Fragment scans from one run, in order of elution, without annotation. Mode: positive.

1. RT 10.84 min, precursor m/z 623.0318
mz:176.0700 ab:84;
mz:254.9366 ab:74;
mz:355.9530 ab:74;
mz:373.9608 ab:73;
mz:455.9888 ab:156;
mz:477.9993 ab:121;
mz:540.0065 ab:540;
mz:541.0015 ab:111;
mz:558.0134 ab:123;
mz:623.0338 ab:1000

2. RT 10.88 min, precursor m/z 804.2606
mz:163.0617 ab:18;
mz:181.0657 ab:20;
mz:223.0608 ab:19;
mz:225.0498 ab:17;
mz:237.0789 ab:1000;
mz:238.0817 ab:248;
mz:239.0796 ab:105;
mz:299.0611 ab:17;
mz:311.1010 ab:74;
mz:312.0995 ab:16

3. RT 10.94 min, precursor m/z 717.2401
mz:167.0532 ab:35;
mz:181.0833 ab:29;
mz:225.0408 ab:24;
mz:237.0794 ab:1000;
mz:238.0797 ab:230;
mz:239.0809 ab:174;
mz:240.0712 ab:44;
mz:297.2786 ab:23;
mz:311.0974 ab:73;
mz:437.2005 ab:29

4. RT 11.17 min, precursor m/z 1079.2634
mz:299.0611 ab:391;
mz:355.0698 ab:1000;
mz:356.0701 ab:642;
mz:357.0665 ab:651;
mz:359.0291 ab:401;
mz:361.0255 ab:356;
mz:371.1023 ab:345;
mz:429.0880 ab:328;
mz:1077.2599 ab:886;
mz:1079.2603 ab:906

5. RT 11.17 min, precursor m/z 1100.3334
mz:467.0952 ab:272;
mz:468.0998 ab:229;
mz:541.1163 ab:1000;
mz:542.1196 ab:565;
mz:543.1208 ab:310;
mz:581.1215 ab:231;
mz:582.1055 ab:291;
mz:615.1430 ab:281;
mz:616.1440 ab:392;
mz:617.1368 ab:190

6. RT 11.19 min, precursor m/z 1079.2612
mz:300.0604 ab:511;
mz:355.0689 ab:937;
mz:356.0709 ab:536;
mz:357.0663 ab:1000;
mz:361.0273 ab:348;
mz:371.0994 ab:431;
mz:373.0964 ab:518;
mz:431.0867 ab:395;
mz:1077.2577 ab:919;
mz:1079.2616 ab:934

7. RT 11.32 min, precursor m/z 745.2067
mz:167.0541 ab:413;
mz:225.0414 ab:610;
mz:239.0970 ab:512;
mz:299.0606 ab:1000;
mz:300.0601 ab:288;
mz:301.0614 ab:221;
mz:355.0725 ab:499;
mz:359.0312 ab:857;
mz:360.0269 ab:230;
mz:429.0854 ab:365

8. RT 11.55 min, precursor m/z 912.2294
mz:225.0428 ab:566;
mz:239.0957 ab:812;
mz:240.0965 ab:442;
mz:299.0618 ab:798;
mz:301.0617 ab:474;
mz:355.0704 ab:1000;
mz:356.0717 ab:603;
mz:357.0676 ab:729;
mz:359.0284 ab:491;
mz:431.0889 ab:570

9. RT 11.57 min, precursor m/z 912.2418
mz:167.0561 ab:466;
mz:225.0433 ab:508;
mz:239.0954 ab:1000;
mz:299.0635 ab:928;
mz:355.0703 ab:845;
mz:356.0708 ab:720;
mz:357.0686 ab:793;
mz:359.0272 ab:757;
mz:361.0310 ab:583;
mz:431.0879 ab:553

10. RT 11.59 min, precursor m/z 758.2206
mz:167.0553 ab:510;
mz:225.0416 ab:376;
mz:239.0944 ab:414;
mz:240.0953 ab:170;
mz:281.0496 ab:151;
mz:299.0632 ab:1000;
mz:300.0614 ab:327;
mz:355.0724 ab:292;
mz:359.0288 ab:564;
mz:415.0392 ab:277

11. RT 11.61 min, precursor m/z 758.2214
mz:167.0556 ab:406;
mz:225.0431 ab:284;
mz:239.0950 ab:457;
mz:299.0619 ab:1000;
mz:300.0632 ab:252;
mz:355.0700 ab:265;
mz:359.0287 ab:532;
mz:360.0285 ab:161;
mz:415.0363 ab:270;
mz:429.0891 ab:173

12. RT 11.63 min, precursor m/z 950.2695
mz:167.0566 ab:509;
mz:225.0428 ab:606;
mz:239.0969 ab:735;
mz:240.0943 ab:341;
mz:299.0637 ab:824;
mz:300.0603 ab:463;
mz:355.0670 ab:1000;
mz:356.0667 ab:401;
mz:359.0287 ab:641;
mz:429.0888 ab:668

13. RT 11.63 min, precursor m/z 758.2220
mz:167.0558 ab:404;
mz:225.0432 ab:272;
mz:239.0953 ab:438;
mz:299.0620 ab:1000;
mz:300.0626 ab:270;
mz:355.0703 ab:296;
mz:359.0288 ab:581;
mz:360.0290 ab:166;
mz:415.0374 ab:308;
mz:429.0890 ab:193

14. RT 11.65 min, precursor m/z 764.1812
mz:167.0557 ab:737;
mz:225.0437 ab:547;
mz:239.0951 ab:612;
mz:299.0625 ab:994;
mz:300.0623 ab:924;
mz:301.0600 ab:1000;
mz:359.0294 ab:563;
mz:360.0276 ab:467;
mz:361.0262 ab:518;
mz:764.1769 ab:951

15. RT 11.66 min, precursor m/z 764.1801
mz:167.0558 ab:734;
mz:239.0957 ab:536;
mz:240.0945 ab:390;
mz:299.0616 ab:1000;
mz:300.0628 ab:679;
mz:301.0607 ab:930;
mz:359.0305 ab:447;
mz:360.0280 ab:408;
mz:361.0278 ab:537;
mz:764.1780 ab:889

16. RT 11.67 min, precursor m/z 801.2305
mz:167.0561 ab:343;
mz:225.0437 ab:210;
mz:239.0947 ab:293;
mz:281.0518 ab:133;
mz:299.0615 ab:1000;
mz:300.0633 ab:206;
mz:355.0726 ab:195;
mz:359.0273 ab:396;
mz:415.0376 ab:198;
mz:429.0898 ab:125

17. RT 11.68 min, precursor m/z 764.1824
mz:167.0558 ab:724;
mz:225.0440 ab:446;
mz:239.0959 ab:470;
mz:241.0943 ab:385;
mz:299.0622 ab:1000;
mz:300.0635 ab:632;
mz:301.0605 ab:879;
mz:359.0285 ab:496;
mz:361.0268 ab:609;
mz:764.1795 ab:885

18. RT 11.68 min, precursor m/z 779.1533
mz:178.0248 ab:52;
mz:195.0042 ab:59;
mz:299.0542 ab:55;
mz:361.0067 ab:53;
mz:779.1461 ab:1000

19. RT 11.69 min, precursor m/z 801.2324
mz:167.0565 ab:398;
mz:225.0434 ab:227;
mz:239.0938 ab:280;
mz:299.0616 ab:1000;
mz:300.0633 ab:233;
mz:301.0594 ab:183;
mz:344.9753 ab:194;
mz:359.0291 ab:440;
mz:360.0281 ab:162;
mz:415.0351 ab:249

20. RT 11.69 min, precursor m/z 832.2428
mz:167.0562 ab:343;
mz:225.0427 ab:277;
mz:239.0954 ab:747;
mz:285.0112 ab:229;
mz:299.0627 ab:727;
mz:300.0601 ab:233;
mz:355.0703 ab:1000;
mz:356.0703 ab:315;
mz:357.0678 ab:251;
mz:359.0279 ab:332

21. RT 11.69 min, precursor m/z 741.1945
mz:149.0452 ab:242;
mz:167.0566 ab:284;
mz:225.0464 ab:217;
mz:239.0954 ab:333;
mz:299.0612 ab:1000;
mz:300.0630 ab:216;
mz:301.0599 ab:161;
mz:344.9728 ab:156;
mz:359.0278 ab:522;
mz:415.0398 ab:169

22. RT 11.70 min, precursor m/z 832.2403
mz:167.0555 ab:393;
mz:225.0435 ab:250;
mz:239.0947 ab:610;
mz:299.0623 ab:743;
mz:300.0619 ab:223;
mz:355.0703 ab:1000;
mz:356.0699 ab:348;
mz:357.0685 ab:159;
mz:359.0288 ab:376;
mz:415.0365 ab:229

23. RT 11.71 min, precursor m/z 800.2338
mz:167.0554 ab:426;
mz:225.0437 ab:378;
mz:239.0944 ab:444;
mz:281.0547 ab:236;
mz:299.0610 ab:1000;
mz:300.0640 ab:473;
mz:301.0597 ab:181;
mz:355.0723 ab:234;
mz:359.0294 ab:547;
mz:415.0329 ab:281

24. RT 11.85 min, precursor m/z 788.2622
mz:167.0547 ab:27;
mz:223.0645 ab:18;
mz:225.0437 ab:23;
mz:237.0801 ab:1000;
mz:238.0802 ab:195;
mz:239.0797 ab:102;
mz:255.0953 ab:12;
mz:295.1244 ab:15;
mz:311.0955 ab:49;
mz:385.1155 ab:21

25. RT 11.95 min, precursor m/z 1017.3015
mz:237.0794 ab:894;
mz:238.0814 ab:376;
mz:299.0627 ab:494;
mz:355.0700 ab:1000;
mz:356.0709 ab:636;
mz:357.0677 ab:523;
mz:359.0292 ab:458;
mz:360.0299 ab:268;
mz:371.1020 ab:339;
mz:430.0876 ab:253

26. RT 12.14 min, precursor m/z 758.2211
mz:167.0556 ab:552;
mz:225.0433 ab:320;
mz:239.0960 ab:452;
mz:299.0621 ab:1000;
mz:300.0635 ab:151;
mz:301.0611 ab:136;
mz:355.0706 ab:332;
mz:359.0284 ab:546;
mz:361.0251 ab:160;
mz:415.0369 ab:327

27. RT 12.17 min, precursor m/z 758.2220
mz:167.0558 ab:374;
mz:225.0422 ab:274;
mz:239.0954 ab:512;
mz:299.0605 ab:1000;
mz:300.0614 ab:224;
mz:355.0692 ab:365;
mz:359.0285 ab:499;
mz:415.0385 ab:218;
mz:429.0857 ab:184;
mz:503.1067 ab:255

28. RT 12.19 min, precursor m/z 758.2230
mz:167.0558 ab:560;
mz:225.0445 ab:449;
mz:239.0953 ab:509;
mz:299.0616 ab:1000;
mz:300.0621 ab:254;
mz:301.0623 ab:172;
mz:355.0652 ab:203;
mz:359.0275 ab:748;
mz:415.0359 ab:398;
mz:429.0877 ab:246

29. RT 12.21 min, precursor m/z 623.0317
mz:331.9566 ab:165;
mz:393.9720 ab:196;
mz:413.9784 ab:191;
mz:415.9698 ab:167;
mz:455.9862 ab:225;
mz:475.9938 ab:315;
mz:477.9900 ab:396;
mz:540.0068 ab:1000;
mz:558.0202 ab:306;
mz:623.0334 ab:970

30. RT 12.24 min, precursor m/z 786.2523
mz:146.9818 ab:50;
mz:158.9638 ab:81;
mz:184.0738 ab:1000;
mz:185.0790 ab:65;
mz:195.0030 ab:337;
mz:226.9521 ab:342;
mz:242.9264 ab:49;
mz:336.9267 ab:68;
mz:378.8319 ab:54;
mz:446.8884 ab:37

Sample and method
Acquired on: maXis
Study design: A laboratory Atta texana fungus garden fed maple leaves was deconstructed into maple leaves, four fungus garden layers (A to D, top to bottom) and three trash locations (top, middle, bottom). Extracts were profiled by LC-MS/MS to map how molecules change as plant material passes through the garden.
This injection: run type: blank; method: C18 reversed phase LC, maXis Q-TOF, ESI positive
Dataset: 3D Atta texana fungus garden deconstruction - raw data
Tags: Atta texana, Fungus-growing Atta texana
